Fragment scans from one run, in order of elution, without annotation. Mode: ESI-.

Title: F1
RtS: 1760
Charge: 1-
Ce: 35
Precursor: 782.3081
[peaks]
[684.418:100]
[685.422:58]
[651.333:30]
[526.388:23]
[397.304:21]
[740.369:14]
[765.367:14]
[652.421:12]
[527.363:9]
[667.381:8]
[508.323:7]
[666.413:7]
[764.333:7]
[741.329:7]
[642.402:6]
[398.367:6]
[609.382:6]
[640.470:6]
[766.399:6]
[641.544:5]
[553.327:4]
[509.343:4]
//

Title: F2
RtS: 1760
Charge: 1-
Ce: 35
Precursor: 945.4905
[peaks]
[783.508:100]
[927.308:90]
[926.518:40]
[745.287:34]
[816.301:30]
[847.311:21]
[897.543:18]
[817.260:17]
[825.447:16]
[799.496:14]
[909.398:13]
[399.304:13]
[741.471:12]
[782.295:12]
[727.646:12]
[697.322:12]
[509.565:11]
[928.166:10]
[782.901:9]
[426.446:8]
[775.640:7]
[430.425:7]
//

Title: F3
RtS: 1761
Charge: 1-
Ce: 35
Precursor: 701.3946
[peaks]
[657.491:100]
[658.477:35]
[639.405:22]
[542.401:8]
[640.517:8]
[512.481:6]
[683.425:6]
[684.392:6]
[543.435:3]
[609.396:2]
//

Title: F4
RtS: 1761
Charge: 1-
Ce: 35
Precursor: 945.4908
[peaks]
[927.117:100]
[783.337:100]
[782.334:52]
[847.466:48]
[924.889:40]
[927.954:31]
[815.970:22]
[865.330:21]
[897.489:20]
[825.400:20]
[703.559:18]
[901.611:18]
[932.096:13]
[915.878:12]
[685.582:12]
[472.415:11]
[905.909:11]
[786.208:10]
[799.074:9]
[739.146:8]
[760.709:8]
[832.399:8]
//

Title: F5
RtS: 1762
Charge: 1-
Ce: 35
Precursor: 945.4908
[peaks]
[784.174:100]
[848.447:97]
[928.633:93]
[910.209:52]
[898.075:42]
[742.459:38]
[686.601:32]
[784.800:27]
[402.067:26]
[782.747:25]
[826.451:24]
[830.591:23]
[925.284:22]
[895.195:21]
[819.244:20]
[703.227:18]
[367.300:18]
[599.512:16]
[856.351:16]
[701.828:13]
[915.599:11]
[902.828:11]
//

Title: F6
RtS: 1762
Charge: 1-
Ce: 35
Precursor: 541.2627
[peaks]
[412.314:100]
[394.219:16]
[366.282:11]
[311.213:6]
[284.190:5]
[351.289:4]
[371.261:3]
[266.280:3]
[497.444:3]
//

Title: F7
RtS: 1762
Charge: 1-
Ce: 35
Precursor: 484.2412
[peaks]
[355.236:100]
[337.334:14]
[294.205:6]
[227.229:4]
[293.306:4]
[238.164:4]
[309.260:4]
[440.358:3]
[466.380:2]
//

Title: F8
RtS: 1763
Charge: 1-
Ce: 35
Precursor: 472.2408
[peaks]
[455.283:100]
[456.305:57]
[358.330:28]
[340.320:21]
[341.311:14]
[359.386:11]
[357.395:10]
[339.336:8]
[457.280:7]
[437.252:5]
[412.370:3]
[438.396:2]
//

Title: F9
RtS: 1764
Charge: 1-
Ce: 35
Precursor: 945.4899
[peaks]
[927.465:100]
[783.127:82]
[745.442:69]
[783.755:52]
[901.866:49]
[916.076:47]
[838.457:45]
[744.817:44]
[819.198:36]
[599.394:32]
[829.864:32]
[903.289:32]
[847.493:30]
[926.473:28]
[782.526:27]
[703.376:26]
[908.649:26]
[885.417:24]
[924.688:23]
[897.712:21]
[588.665:21]
[881.693:21]
//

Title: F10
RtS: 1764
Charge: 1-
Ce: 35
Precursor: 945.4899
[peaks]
[848.586:100]
[812.637:64]
[804.747:55]
[898.674:54]
[902.814:54]
[734.456:45]
[784.508:42]
[693.099:34]
[915.561:26]
[716.595:24]
[829.961:23]
[783.395:21]
[904.357:19]
[746.421:18]
[830.741:16]
[564.314:15]
[476.241:15]
[414.167:12]
[924.082:12]
[494.396:11]
[599.456:9]
[721.585:9]
//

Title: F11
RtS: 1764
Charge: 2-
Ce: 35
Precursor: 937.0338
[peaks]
[916.375:100]
[678.250:82]
[810.818:64]
[1356.740:52]
[1357.759:38]
[928.887:28]
[917.121:21]
[1515.925:20]
[928.243:19]
[746.701:18]
[766.326:12]
[340.245:12]
[583.467:11]
[859.284:10]
[738.181:10]
[872.595:9]
[744.572:9]
[811.594:9]
[920.783:9]
[919.814:8]
[753.478:8]
[871.843:8]
//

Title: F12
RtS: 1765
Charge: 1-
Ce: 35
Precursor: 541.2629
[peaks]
[412.282:100]
[394.328:17]
[366.303:11]
[311.235:6]
[284.137:5]
[351.354:4]
[266.183:4]
[371.322:2]
//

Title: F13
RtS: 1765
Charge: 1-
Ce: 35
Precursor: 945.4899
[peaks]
[929.476:100]
[867.461:37]
[823.550:17]
[843.573:13]
[689.072:12]
[773.345:9]
[911.725:9]
[885.398:4]
[874.638:4]
[849.650:3]
[890.092:2]
[900.781:2]
[605.568:2]
//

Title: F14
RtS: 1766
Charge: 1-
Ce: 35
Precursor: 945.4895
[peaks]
[928.676:100]
[729.416:60]
[871.739:57]
[502.503:46]
[869.046:41]
[897.655:39]
[678.704:38]
[848.286:36]
[748.236:36]
[473.493:30]
[509.687:25]
[898.374:25]
[880.311:24]
[842.392:24]
[568.425:23]
[477.352:21]
[782.536:18]
[767.375:16]
[881.709:13]
[784.419:13]
[575.319:13]
[744.589:12]
//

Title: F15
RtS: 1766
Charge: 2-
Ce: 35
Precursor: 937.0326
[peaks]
[916.359:100]
[678.181:82]
[810.759:58]
[1356.778:36]
[928.428:28]
[1357.773:25]
[746.673:14]
[929.114:14]
[1515.859:12]
[858.976:10]
[917.268:10]
[859.850:10]
[340.187:9]
[744.527:9]
[1516.799:9]
[1018.486:8]
[583.454:8]
[766.042:8]
[920.493:7]
[992.556:7]
[679.030:7]
[864.481:6]
//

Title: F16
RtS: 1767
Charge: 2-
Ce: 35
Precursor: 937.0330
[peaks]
[916.372:100]
[678.169:81]
[1356.760:58]
[810.548:43]
[928.633:29]
[1357.792:26]
[811.175:20]
[1515.910:18]
[746.766:17]
[859.132:14]
[340.292:13]
[1516.799:12]
[871.886:11]
[919.758:11]
[864.531:10]
[1018.601:9]
[906.898:9]
[753.569:9]
[744.496:8]
[583.506:8]
[766.092:8]
[992.664:6]
//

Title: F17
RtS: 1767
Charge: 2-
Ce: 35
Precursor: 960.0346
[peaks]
[930.660:100]
[942.601:87]
[420.379:33]
[943.599:21]
[442.367:14]
[539.332:14]
[912.617:12]
[903.504:9]
[534.426:8]
[693.492:8]
[424.366:8]
[517.434:7]
[522.605:7]
[521.388:7]
[574.440:6]
[828.505:5]
[810.471:3]
[788.689:3]
[363.435:3]
[931.593:3]
[557.715:3]
[283.338:3]
//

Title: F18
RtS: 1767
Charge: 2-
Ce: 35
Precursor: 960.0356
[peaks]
[930.617:100]
[942.521:82]
[420.395:27]
[442.357:19]
[574.411:18]
[912.392:16]
[539.353:14]
[943.371:13]
[693.457:10]
[941.885:9]
[534.261:8]
[556.544:8]
[522.442:7]
[492.134:6]
[1911.577:6]
[521.487:6]
[586.345:5]
[938.001:5]
[915.676:5]
[516.495:4]
[950.457:4]
[801.467:4]
//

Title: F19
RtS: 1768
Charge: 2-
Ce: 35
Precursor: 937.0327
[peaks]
[916.365:100]
[678.187:79]
[810.752:74]
[1356.733:54]
[928.458:43]
[1357.783:38]
[746.821:22]
[1515.768:18]
[917.140:17]
[340.293:14]
[1516.832:13]
[920.307:11]
[811.545:11]
[583.492:10]
[744.495:9]
[753.381:9]
[859.026:9]
[992.699:8]
[517.350:7]
[766.393:7]
[1018.653:7]
[929.241:7]
//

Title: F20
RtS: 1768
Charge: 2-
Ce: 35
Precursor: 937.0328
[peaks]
[916.068:100]
[677.977:78]
[1356.696:69]
[916.682:63]
[810.566:45]
[678.586:44]
[811.191:34]
[928.477:29]
[1357.744:28]
[746.635:21]
[1515.797:21]
[1516.830:20]
[340.251:18]
[919.717:17]
[906.835:14]
[583.435:13]
[766.093:12]
[872.663:12]
[864.622:12]
[992.626:11]
[997.605:10]
[753.500:10]
//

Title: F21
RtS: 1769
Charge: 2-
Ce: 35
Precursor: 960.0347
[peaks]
[930.545:100]
[942.496:86]
[943.547:36]
[420.362:29]
[539.407:19]
[912.484:17]
[534.436:12]
[574.337:10]
[363.352:8]
[925.459:8]
[556.474:8]
[693.232:8]
[424.168:7]
[389.116:5]
[586.314:5]
[806.524:5]
[861.245:5]
[491.248:4]
[916.521:4]
[509.341:4]
[1001.917:4]
[828.690:4]
//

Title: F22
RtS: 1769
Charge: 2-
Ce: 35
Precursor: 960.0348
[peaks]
[930.565:100]
[942.614:58]
[941.864:24]
[420.275:24]
[539.277:23]
[442.496:18]
[912.530:17]
[574.294:16]
[534.331:14]
[943.438:13]
[556.460:12]
[878.644:9]
[492.488:6]
[801.411:6]
[509.435:6]
[1401.936:5]
[896.683:5]
[474.512:5]
[431.443:5]
[424.447:4]
[491.513:4]
[806.417:4]
//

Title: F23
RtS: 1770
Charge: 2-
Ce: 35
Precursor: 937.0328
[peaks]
[916.362:100]
[678.269:82]
[928.438:51]
[1356.724:49]
[810.820:38]
[1357.779:32]
[929.217:28]
[917.107:23]
[1515.831:15]
[1516.837:14]
[746.727:14]
[679.073:13]
[340.302:12]
[859.720:11]
[811.582:11]
[1358.679:10]
[766.137:9]
[583.382:8]
[871.888:8]
[858.936:8]
[753.465:8]
[920.233:8]
//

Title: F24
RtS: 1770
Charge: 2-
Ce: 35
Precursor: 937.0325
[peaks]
[678.154:100]
[916.084:74]
[1356.759:62]
[810.510:35]
[1357.840:32]
[916.722:31]
[811.122:26]
[1515.820:22]
[928.424:20]
[340.372:17]
[919.877:16]
[992.660:14]
[746.635:14]
[871.904:14]
[858.989:13]
[864.652:12]
[1018.522:12]
[583.566:12]
[753.602:11]
[1516.841:11]
[859.613:10]
[744.483:8]
//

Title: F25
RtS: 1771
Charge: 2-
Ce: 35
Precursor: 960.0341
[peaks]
[942.562:100]
[930.565:64]
[420.262:19]
[442.438:12]
[693.391:12]
[539.383:11]
[943.515:11]
[912.613:10]
[574.477:10]
[424.321:9]
[556.470:8]
[925.439:7]
[491.374:5]
[431.435:4]
[534.351:4]
[771.931:4]
[848.508:4]
[509.522:3]
[474.123:3]
[924.674:3]
[517.182:3]
[916.467:3]
//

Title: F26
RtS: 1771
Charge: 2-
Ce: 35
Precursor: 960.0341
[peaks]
[942.481:100]
[930.463:93]
[420.303:26]
[912.382:24]
[574.438:15]
[539.466:15]
[941.537:15]
[943.449:12]
[693.395:12]
[916.477:11]
[509.349:11]
[556.284:10]
[534.345:9]
[403.334:8]
[663.368:7]
[526.208:7]
[442.245:7]
[522.328:6]
[492.470:6]
[844.547:5]
[503.405:5]
[402.407:4]
//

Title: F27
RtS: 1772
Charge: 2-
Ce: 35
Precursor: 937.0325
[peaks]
[678.220:100]
[916.100:79]
[916.795:73]
[928.500:59]
[1356.720:55]
[1357.786:42]
[810.591:39]
[811.255:37]
[929.328:31]
[1515.785:20]
[859.778:18]
[340.293:18]
[1516.837:14]
[858.973:13]
[864.423:13]
[583.388:12]
[746.755:12]
[1358.830:12]
[919.980:11]
[766.322:10]
[1018.612:10]
[871.655:10]
//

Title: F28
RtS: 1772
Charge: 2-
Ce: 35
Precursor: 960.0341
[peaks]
[943.392:100]
[930.620:70]
[942.433:59]
[931.590:48]
[420.278:25]
[539.377:20]
[574.399:18]
[442.426:17]
[926.539:17]
[797.235:14]
[913.551:14]
[556.135:11]
[912.562:11]
[534.394:11]
[944.547:9]
[693.731:9]
[424.345:9]
[575.436:7]
[521.552:7]
[421.283:7]
[930.019:6]
[509.256:6]
//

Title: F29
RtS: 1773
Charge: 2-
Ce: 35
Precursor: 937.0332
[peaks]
[916.367:100]
[678.220:74]
[810.786:51]
[1356.783:43]
[928.554:34]
[1357.791:32]
[917.142:25]
[746.823:22]
[929.280:20]
[1516.839:16]
[1515.790:16]
[1358.824:13]
[340.241:12]
[766.293:12]
[871.906:11]
[679.261:11]
[859.784:10]
[811.454:9]
[583.446:8]
[753.424:7]
[992.559:7]
[907.474:7]
//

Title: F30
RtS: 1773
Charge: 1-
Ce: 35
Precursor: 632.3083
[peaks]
[597.367:100]
[614.341:89]
[615.375:3]
//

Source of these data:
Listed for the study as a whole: food metagenome, blank sample
Mass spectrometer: LTQ-FT (Thermo Fisher Scientific)
Sample: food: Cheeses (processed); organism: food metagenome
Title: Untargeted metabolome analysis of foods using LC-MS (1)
